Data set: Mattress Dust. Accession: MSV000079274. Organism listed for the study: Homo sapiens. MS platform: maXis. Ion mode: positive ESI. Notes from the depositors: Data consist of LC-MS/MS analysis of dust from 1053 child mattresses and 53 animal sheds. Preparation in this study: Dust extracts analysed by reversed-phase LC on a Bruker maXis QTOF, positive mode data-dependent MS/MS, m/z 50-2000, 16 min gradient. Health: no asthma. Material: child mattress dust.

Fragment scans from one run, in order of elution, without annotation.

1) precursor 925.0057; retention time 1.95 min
565.972 21
677.979 36
789.995 52
790.994 28
922.009 999
923.015 294

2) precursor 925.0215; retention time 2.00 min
677.979 28
789.990 39
790.996 23
922.015 999
923.014 504

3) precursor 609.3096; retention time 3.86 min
287.056 53
609.308 999

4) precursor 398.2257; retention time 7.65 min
146.081 64
281.248 166
282.279 999
283.278 61
327.182 59
357.148 109
398.226 55

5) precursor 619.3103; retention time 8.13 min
499.361 80
500.366 43
616.379 38
617.371 41
619.310 999

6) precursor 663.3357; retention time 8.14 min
543.386 63
544.389 28
661.402 37
663.336 999

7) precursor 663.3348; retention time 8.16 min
543.389 136
660.389 46
663.334 999

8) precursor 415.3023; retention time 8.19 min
147.040 50
282.279 127
354.335 90
355.332 50
415.303 999

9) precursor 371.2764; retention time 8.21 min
310.310 100
311.310 82
324.327 84
371.277 999

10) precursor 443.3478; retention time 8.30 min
243.122 74
308.295 999
309.297 272
441.317 138

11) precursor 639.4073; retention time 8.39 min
637.397 29
639.407 999

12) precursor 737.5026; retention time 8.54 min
737.502 999

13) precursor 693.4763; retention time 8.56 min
693.475 999

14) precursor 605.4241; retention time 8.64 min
605.424 999
605.518 14

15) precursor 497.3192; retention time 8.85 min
133.087 57
144.076 84
177.113 114
221.136 59
377.209 67
419.229 54
427.206 75
494.820 58
497.319 999

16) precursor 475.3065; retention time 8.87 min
133.087 71
144.079 49
177.111 69
289.162 52
377.211 56
473.344 369
475.305 999

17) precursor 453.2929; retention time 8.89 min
333.188 92
450.292 83
453.292 999

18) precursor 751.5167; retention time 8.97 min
751.516 999

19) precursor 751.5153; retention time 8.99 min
751.515 999

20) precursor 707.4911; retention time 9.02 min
704.513 13
707.490 999

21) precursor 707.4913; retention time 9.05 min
707.414 39
707.489 999

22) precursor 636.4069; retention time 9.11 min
133.084 66
177.111 92
333.185 68
377.218 61
633.415 79
634.426 52
636.406 999

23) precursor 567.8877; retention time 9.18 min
133.086 960
144.076 779
177.111 999
333.190 323
377.205 315
553.434 271

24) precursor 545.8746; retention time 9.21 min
133.085 999
144.076 738
166.092 688
177.111 922
188.103 324
289.165 308
331.171 403
333.189 709
375.202 335
377.210 888
378.222 390
399.279 335
419.222 356
504.823 280
543.391 324

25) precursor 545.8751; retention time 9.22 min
133.087 652
144.077 924
166.094 511
177.111 999
221.138 330
289.165 580
333.185 599
377.215 372

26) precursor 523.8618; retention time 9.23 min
133.087 999
144.077 522
166.092 699
175.093 254
177.111 896
188.106 304
221.141 558
333.187 745
377.213 532
419.225 320
427.303 309

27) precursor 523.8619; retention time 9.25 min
133.085 974
144.077 384
177.113 999
188.101 500
333.189 262
375.198 350
377.212 400

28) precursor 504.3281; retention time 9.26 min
133.087 71
144.075 26
166.087 22
177.112 39
199.089 33
289.164 47
333.187 63
334.192 21
377.215 39
378.219 28
421.237 25
457.309 40
501.380 48
504.327 999

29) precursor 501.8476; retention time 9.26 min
133.088 999
144.078 498
166.090 570
177.112 766
188.100 439
221.136 551
333.186 816
334.195 461
377.212 769
421.234 339
443.283 395
481.271 414

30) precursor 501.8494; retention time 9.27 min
133.086 999
144.075 788
155.100 233
166.088 436
177.113 642
188.103 382
289.160 303
333.191 473
378.217 208
419.229 198
457.312 208
481.265 177

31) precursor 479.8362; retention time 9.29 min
133.085 999
144.076 216
166.092 557
177.114 792
188.103 250
221.135 262
287.144 209
289.168 230
290.171 216
333.186 661
377.212 619
421.237 235
429.285 242
438.231 195
463.255 190
471.332 209

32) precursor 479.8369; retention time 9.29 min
133.086 999
144.077 145
166.091 148
177.113 587
178.114 176
283.176 162
289.164 180
333.186 396
369.301 252
377.215 321
378.225 196
413.281 134
419.227 158
437.235 159
457.299 149
471.325 155

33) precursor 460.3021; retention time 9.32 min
133.087 135
144.076 55
177.111 108
289.157 40
333.190 83
375.208 43
437.236 62
457.287 64
457.790 48
460.301 999

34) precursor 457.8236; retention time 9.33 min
131.069 358
133.087 999
144.078 414
166.090 401
177.113 303
221.139 310
333.189 525
377.218 353
437.231 517
438.229 426

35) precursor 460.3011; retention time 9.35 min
133.085 263
144.076 109
326.307 110
437.231 109
460.299 999

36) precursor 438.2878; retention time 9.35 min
435.781 321
438.288 999

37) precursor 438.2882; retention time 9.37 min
144.077 235
289.165 215
435.279 178
435.784 183
438.288 999

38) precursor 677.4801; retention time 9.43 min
133.087 13
677.481 999

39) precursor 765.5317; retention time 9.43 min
765.532 999

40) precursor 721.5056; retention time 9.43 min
718.552 15
721.506 999
